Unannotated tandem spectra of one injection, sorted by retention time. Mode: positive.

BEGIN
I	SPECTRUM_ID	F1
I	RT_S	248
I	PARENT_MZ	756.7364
Ion m/z | norm. int.
70.0684 | 3
155.0824 | 9
172.0751 | 3
173.1298 | 39
174.1337 | 8
186.0874 | 3
201.1238 | 24
202.1268 | 4
229.1194 | 8
258.1483 | 8
263.1030 | 5
269.1255 | 18
270.1098 | 11
280.1315 | 14
329.1869 | 3
337.1519 | 5
389.1863 | 7
417.1772 | 7
434.2039 | 100
435.2064 | 7
440.2465 | 4
533.2741 | 7
END

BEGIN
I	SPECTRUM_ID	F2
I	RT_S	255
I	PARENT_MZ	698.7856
Ion m/z | norm. int.
72.0832 | 4
87.0558 | 5
102.0537 | 5
120.0813 | 100
121.0855 | 9
159.0786 | 10
169.0609 | 4
177.0880 | 92
178.0916 | 7
207.1142 | 16
230.0782 | 10
235.1078 | 24
240.1370 | 14
268.1251 | 10
295.1436 | 7
306.1443 | 4
307.1472 | 6
324.1567 | 12
327.0898 | 4
334.1400 | 6
337.1528 | 8
344.1233 | 5
354.1762 | 9
359.1190 | 8
382.1732 | 13
383.1742 | 5
430.1563 | 5
480.1693 | 5
497.1991 | 22
510.2323 | 4
566.2144 | 5
594.2166 | 10
595.2085 | 5
611.2459 | 12
612.2350 | 4
622.0225 | 7
END

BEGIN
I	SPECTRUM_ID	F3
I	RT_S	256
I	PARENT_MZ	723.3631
Ion m/z | norm. int.
70.0668 | 40
86.0972 | 78
110.0722 | 29
127.0870 | 48
143.1185 | 68
155.0821 | 100
171.1127 | 24
175.1205 | 25
197.1293 | 26
213.0877 | 75
225.1231 | 40
252.1355 | 19
310.1415 | 54
312.1576 | 23
367.1614 | 27
367.2345 | 90
381.2116 | 23
395.2315 | 35
409.2075 | 29
418.2083 | 21
419.2389 | 65
420.2435 | 19
446.2065 | 17
464.2140 | 24
465.2177 | 17
466.2334 | 35
499.7515 | 16
540.2662 | 43
540.5991 | 36
556.2937 | 23
591.6202 | 71
591.9563 | 74
592.2928 | 26
605.7902 | 37
606.2947 | 21
655.3269 | 31
END

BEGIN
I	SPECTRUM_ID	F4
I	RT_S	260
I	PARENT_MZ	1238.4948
Ion m/z | norm. int.
244.0932 | 11
298.1059 | 8
344.1204 | 10
345.1017 | 9
373.1336 | 9
382.1740 | 18
430.1650 | 12
497.2020 | 34
498.1935 | 11
499.2290 | 9
566.2297 | 12
577.2128 | 10
594.2259 | 10
611.2419 | 24
612.2404 | 18
628.2616 | 9
723.2670 | 16
740.2836 | 100
741.2814 | 38
742.2675 | 15
852.3033 | 17
869.3208 | 29
870.3190 | 29
909.3268 | 20
910.3277 | 14
926.3452 | 43
927.3423 | 26
1045.4161 | 9
1056.3849 | 9
1073.4230 | 27
1074.4281 | 20
1075.3982 | 10
1075.4471 | 8
1221.4868 | 9
1222.4781 | 8
1238.4932 | 9
END

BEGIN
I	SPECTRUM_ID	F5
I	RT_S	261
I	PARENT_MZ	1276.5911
Ion m/z | norm. int.
175.1222 | 8
187.1442 | 17
215.1406 | 48
216.1478 | 5
274.2007 | 5
344.1827 | 100
345.1884 | 15
346.1838 | 6
429.2737 | 16
454.1587 | 6
457.2672 | 21
458.2701 | 10
471.1799 | 27
472.1822 | 10
525.2917 | 6
785.3896 | 5
786.3994 | 10
813.3111 | 5
814.3325 | 5
837.4569 | 5
926.4063 | 12
927.4086 | 5
928.4202 | 5
957.4423 | 7
958.4422 | 5
1047.9713 | 31
1048.4659 | 22
1048.9465 | 27
1049.4631 | 19
1049.9677 | 6
1169.0317 | 5
1169.5208 | 47
1170.5262 | 29
1171.5222 | 12
1269.5648 | 5
1276.5902 | 53
END

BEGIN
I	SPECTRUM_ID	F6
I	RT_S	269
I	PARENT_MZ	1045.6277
Ion m/z | norm. int.
263.1064 | 31
274.1526 | 7
324.2229 | 5
333.0642 | 6
350.1407 | 11
351.1380 | 5
421.2254 | 8
422.2248 | 6
423.2906 | 6
508.2548 | 6
510.2546 | 8
536.2495 | 5
552.3315 | 5
644.0252 | 6
757.4102 | 5
767.3674 | 5
784.3649 | 15
785.3693 | 9
798.3450 | 18
799.3565 | 18
800.3494 | 5
819.4684 | 9
1045.6249 | 100
END

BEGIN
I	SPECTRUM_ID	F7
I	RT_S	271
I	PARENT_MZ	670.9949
Ion m/z | norm. int.
70.0675 | 14
86.0980 | 35
110.0724 | 41
127.0874 | 23
143.1185 | 18
155.0818 | 41
197.1306 | 17
213.0884 | 27
225.1240 | 26
252.1342 | 14
263.1403 | 100
264.1443 | 16
301.1295 | 8
310.1393 | 32
350.1499 | 9
367.1672 | 15
367.2333 | 19
368.2355 | 9
379.6766 | 10
395.2277 | 15
418.2076 | 13
421.1901 | 8
443.2092 | 9
450.7076 | 9
451.2144 | 11
464.2116 | 20
466.2258 | 18
488.2293 | 16
492.2182 | 8
493.2358 | 11
527.7347 | 8
539.5914 | 12
539.9199 | 9
540.2522 | 17
577.2643 | 9
655.2813 | 17
END

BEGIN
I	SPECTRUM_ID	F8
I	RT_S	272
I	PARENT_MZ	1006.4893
Ion m/z | norm. int.
86.0975 | 24
110.0720 | 12
155.0802 | 13
225.1233 | 9
263.1414 | 66
264.1413 | 7
310.1412 | 12
367.2358 | 35
372.1736 | 7
381.2202 | 8
395.2298 | 25
400.1973 | 13
409.2073 | 16
446.2001 | 7
464.2127 | 22
465.2126 | 7
535.2846 | 7
549.3094 | 10
550.3019 | 6
563.2796 | 21
564.2808 | 9
601.7790 | 6
663.8173 | 7
677.8099 | 13
731.8406 | 35
732.3372 | 17
732.8569 | 10
792.3431 | 8
808.8754 | 86
809.3819 | 71
809.8798 | 34
810.3848 | 16
810.8806 | 6
842.3892 | 7
875.4280 | 11
1006.4849 | 100
END

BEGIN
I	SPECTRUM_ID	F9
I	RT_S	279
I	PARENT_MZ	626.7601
Ion m/z | norm. int.
120.0808 | 11
180.1028 | 5
331.9566 | 4
456.9899 | 3
477.9967 | 5
478.9964 | 5
479.9871 | 3
541.0165 | 9
542.0153 | 8
560.0205 | 4
622.0222 | 4
623.0310 | 54
624.0330 | 100
625.0368 | 12
END

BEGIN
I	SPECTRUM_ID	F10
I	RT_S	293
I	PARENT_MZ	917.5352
Ion m/z | norm. int.
166.0871 | 7
169.1338 | 31
170.1363 | 6
197.1290 | 58
214.1588 | 6
215.1442 | 6
227.1768 | 20
243.1351 | 21
253.1238 | 9
310.2126 | 60
311.2164 | 12
324.2294 | 23
325.2314 | 6
330.1640 | 11
395.2979 | 7
396.3140 | 6
411.2579 | 10
423.2981 | 36
424.3018 | 10
439.2543 | 48
440.2604 | 20
495.2474 | 12
508.2817 | 6
508.3867 | 10
526.2870 | 21
536.3760 | 23
537.3820 | 11
552.3356 | 19
637.4257 | 9
665.4240 | 34
666.4250 | 18
691.3680 | 100
692.3698 | 48
693.3759 | 7
752.4600 | 18
917.5295 | 58
END

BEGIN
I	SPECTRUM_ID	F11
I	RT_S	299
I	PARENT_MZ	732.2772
Ion m/z | norm. int.
456.1912 | 1
482.1691 | 1
570.2244 | 1
576.2478 | 1
609.7302 | 1
612.2350 | 10
613.2334 | 3
614.2360 | 2
615.2567 | 1
644.0217 | 1
669.2552 | 1
729.2742 | 2
729.7720 | 1
730.2671 | 1
732.2784 | 100
END

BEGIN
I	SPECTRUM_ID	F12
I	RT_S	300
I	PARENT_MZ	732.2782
Ion m/z | norm. int.
612.2382 | 18
613.2356 | 8
614.2396 | 3
644.0087 | 5
732.2785 | 100
END

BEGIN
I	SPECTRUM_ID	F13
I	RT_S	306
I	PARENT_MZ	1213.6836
Ion m/z | norm. int.
169.1334 | 8
197.1269 | 2
282.2184 | 1
310.2170 | 5
311.2233 | 1
330.1702 | 1
367.2276 | 2
381.2155 | 6
395.2289 | 7
439.2558 | 7
440.2633 | 2
492.2845 | 1
493.2822 | 2
508.2677 | 1
510.2542 | 4
511.2611 | 2
526.2896 | 2
563.3503 | 3
591.3473 | 5
592.3583 | 2
593.3715 | 1
623.3387 | 5
624.3245 | 1
624.3751 | 1
704.4371 | 2
705.4464 | 1
819.4652 | 7
820.4629 | 4
821.4608 | 2
1213.6788 | 100
END

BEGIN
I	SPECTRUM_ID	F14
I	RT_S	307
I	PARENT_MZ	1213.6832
Ion m/z | norm. int.
197.1313 | 5
367.2383 | 5
381.2173 | 9
395.2308 | 4
396.2288 | 4
439.2633 | 12
508.2714 | 7
509.3016 | 3
510.2507 | 4
511.2628 | 6
563.3553 | 4
591.3503 | 14
623.3481 | 4
624.3594 | 4
644.0033 | 4
704.4438 | 4
819.4589 | 7
820.4565 | 5
1213.6841 | 100
END

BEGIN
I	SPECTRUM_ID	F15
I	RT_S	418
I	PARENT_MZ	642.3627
Ion m/z | norm. int.
95.0877 | 4
106.0650 | 5
122.0593 | 7
134.0620 | 3
140.0689 | 7
152.0725 | 12
170.0806 | 7
188.0923 | 41
189.0950 | 3
206.1049 | 6
220.0401 | 3
294.0739 | 7
339.2903 | 100
340.2927 | 17
341.2966 | 4
371.1583 | 3
540.3059 | 11
541.3162 | 4
558.3191 | 35
559.3186 | 7
588.3354 | 4
606.3410 | 5
END

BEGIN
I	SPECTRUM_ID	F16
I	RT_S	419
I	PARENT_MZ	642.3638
Ion m/z | norm. int.
81.0714 | 4
122.0611 | 11
140.0698 | 7
152.0733 | 7
164.9211 | 4
170.0830 | 6
188.0922 | 23
189.0985 | 4
206.1037 | 8
220.0350 | 11
319.2245 | 4
339.2908 | 100
340.2938 | 26
540.3083 | 15
558.3199 | 33
559.3220 | 14
588.3381 | 5
END

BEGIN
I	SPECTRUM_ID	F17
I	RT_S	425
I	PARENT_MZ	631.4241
Ion m/z | norm. int.
317.1798 | 39
318.1828 | 9
335.1900 | 100
336.1928 | 20
337.1965 | 3
353.2007 | 79
354.2046 | 14
371.2136 | 3
595.4027 | 4
END

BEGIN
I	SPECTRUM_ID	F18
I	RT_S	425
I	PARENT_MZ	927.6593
Ion m/z | norm. int.
317.1797 | 30
318.1837 | 6
335.1899 | 100
336.1931 | 20
337.1955 | 4
341.2062 | 6
353.2009 | 90
354.2034 | 17
371.2115 | 12
595.4027 | 51
596.4062 | 22
597.4100 | 5
613.4141 | 26
614.4161 | 11
631.4235 | 24
632.4278 | 11
END

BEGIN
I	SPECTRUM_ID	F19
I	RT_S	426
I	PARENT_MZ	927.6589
Ion m/z | norm. int.
317.1800 | 34
318.1854 | 7
335.1916 | 100
336.1902 | 18
337.1958 | 3
353.2004 | 83
354.2037 | 19
371.2139 | 10
595.4037 | 43
596.4066 | 16
613.4144 | 16
614.4172 | 9
615.4229 | 5
631.4225 | 24
632.4277 | 10
633.4257 | 4
END

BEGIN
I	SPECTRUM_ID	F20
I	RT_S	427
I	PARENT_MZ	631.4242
Ion m/z | norm. int.
317.1801 | 35
318.1826 | 5
335.1898 | 100
336.1931 | 20
337.1956 | 5
353.2008 | 76
354.2035 | 13
371.2104 | 4
END

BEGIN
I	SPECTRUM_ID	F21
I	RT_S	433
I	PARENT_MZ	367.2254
Ion m/z | norm. int.
91.0565 | 56
105.0715 | 100
119.0854 | 79
129.0705 | 41
131.0860 | 84
132.0816 | 47
133.1013 | 36
143.0851 | 78
146.0969 | 64
184.1172 | 42
199.1473 | 45
206.1141 | 47
211.1500 | 35
218.1147 | 73
349.2213 | 34
365.1944 | 51
367.2277 | 93
END

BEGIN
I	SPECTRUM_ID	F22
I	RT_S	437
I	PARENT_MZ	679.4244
Ion m/z | norm. int.
335.2216 | 8
337.1012 | 4
341.1806 | 48
342.1820 | 14
349.2102 | 4
351.1869 | 10
355.1909 | 4
359.1905 | 100
360.1966 | 18
365.1817 | 30
367.2261 | 14
368.2284 | 4
369.1951 | 15
370.2009 | 5
377.2008 | 47
378.2100 | 9
383.1891 | 19
384.1913 | 10
389.2108 | 5
622.0287 | 4
677.3412 | 4
679.4193 | 4
END

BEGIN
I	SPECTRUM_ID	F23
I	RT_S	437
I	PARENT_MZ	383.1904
Ion m/z | norm. int.
97.9676 | 6
98.9747 | 6
110.9738 | 5
112.9910 | 6
117.0745 | 5
133.0681 | 6
169.0194 | 8
169.0576 | 7
187.0282 | 7
191.0344 | 13
209.0456 | 12
215.0547 | 6
227.0571 | 15
233.0903 | 5
254.0528 | 5
257.0851 | 5
269.1033 | 7
275.0996 | 7
365.1788 | 100
366.1802 | 16
367.1946 | 17
383.1885 | 27
END

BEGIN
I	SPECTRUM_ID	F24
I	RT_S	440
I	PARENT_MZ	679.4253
Ion m/z | norm. int.
341.1791 | 68
342.1834 | 15
343.1819 | 3
343.2225 | 5
359.1901 | 100
360.1943 | 17
361.1975 | 5
365.1400 | 3
365.1784 | 7
367.2234 | 4
377.1995 | 29
378.2073 | 3
END

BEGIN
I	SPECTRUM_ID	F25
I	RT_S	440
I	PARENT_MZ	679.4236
Ion m/z | norm. int.
341.1798 | 81
342.1823 | 17
359.1900 | 100
360.1926 | 18
361.2007 | 6
377.2004 | 22
378.2016 | 5
END

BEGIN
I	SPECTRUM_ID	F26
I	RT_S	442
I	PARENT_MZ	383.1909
Ion m/z | norm. int.
97.9688 | 6
105.0040 | 5
110.9759 | 6
123.0070 | 10
133.0667 | 9
171.0371 | 6
183.0656 | 6
184.0014 | 5
193.0560 | 6
229.0738 | 5
233.0504 | 5
269.1023 | 9
275.0963 | 6
325.1988 | 6
336.3254 | 8
338.3427 | 6
365.1794 | 100
366.1823 | 28
367.1916 | 38
368.1967 | 8
383.1864 | 24
END

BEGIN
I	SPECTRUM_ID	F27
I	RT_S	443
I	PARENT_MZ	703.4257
Ion m/z | norm. int.
341.1799 | 24
343.2247 | 5
359.1891 | 20
360.1926 | 4
365.1804 | 100
366.1819 | 21
367.1925 | 35
368.1940 | 8
369.2368 | 6
377.2015 | 4
381.1691 | 6
381.2407 | 5
383.1900 | 45
383.2577 | 7
384.1917 | 8
385.2048 | 75
386.2112 | 8
387.1862 | 4
399.1865 | 4
401.2048 | 4
403.2132 | 5
644.0145 | 4
665.3840 | 3
END

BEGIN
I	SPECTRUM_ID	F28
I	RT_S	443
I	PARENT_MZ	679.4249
Ion m/z | norm. int.
341.1800 | 100
342.1843 | 25
343.1906 | 8
359.1890 | 66
360.1943 | 19
361.2034 | 18
377.2001 | 16
378.2039 | 4
379.2166 | 8
639.2808 | 4
END

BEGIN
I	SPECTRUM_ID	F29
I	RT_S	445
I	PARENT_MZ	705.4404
Ion m/z | norm. int.
341.1775 | 12
342.1852 | 5
343.1966 | 7
343.2233 | 9
345.2400 | 5
359.1929 | 20
360.1931 | 6
361.2029 | 16
365.1815 | 57
366.1817 | 14
367.1937 | 85
368.1973 | 23
377.2037 | 7
378.2045 | 6
379.2122 | 7
381.2338 | 5
383.1898 | 19
384.1974 | 10
385.2043 | 100
386.2086 | 26
389.2079 | 10
401.1967 | 8
403.2175 | 25
404.2225 | 6
644.0108 | 10
703.4186 | 11
705.4327 | 8
END

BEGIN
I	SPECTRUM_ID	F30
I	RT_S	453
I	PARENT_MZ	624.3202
Ion m/z | norm. int.
477.9902 | 5
540.0070 | 11
558.0173 | 4
622.0290 | 100
END

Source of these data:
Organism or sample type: Homo sapiens
Mass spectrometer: maXis
Method: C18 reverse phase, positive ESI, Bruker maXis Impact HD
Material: blood plasma
Extract: ethanol-water (9:1)
Clinical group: AIDS
Dataset: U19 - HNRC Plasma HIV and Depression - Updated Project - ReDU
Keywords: HNRC, Plasma, HIV, Depression
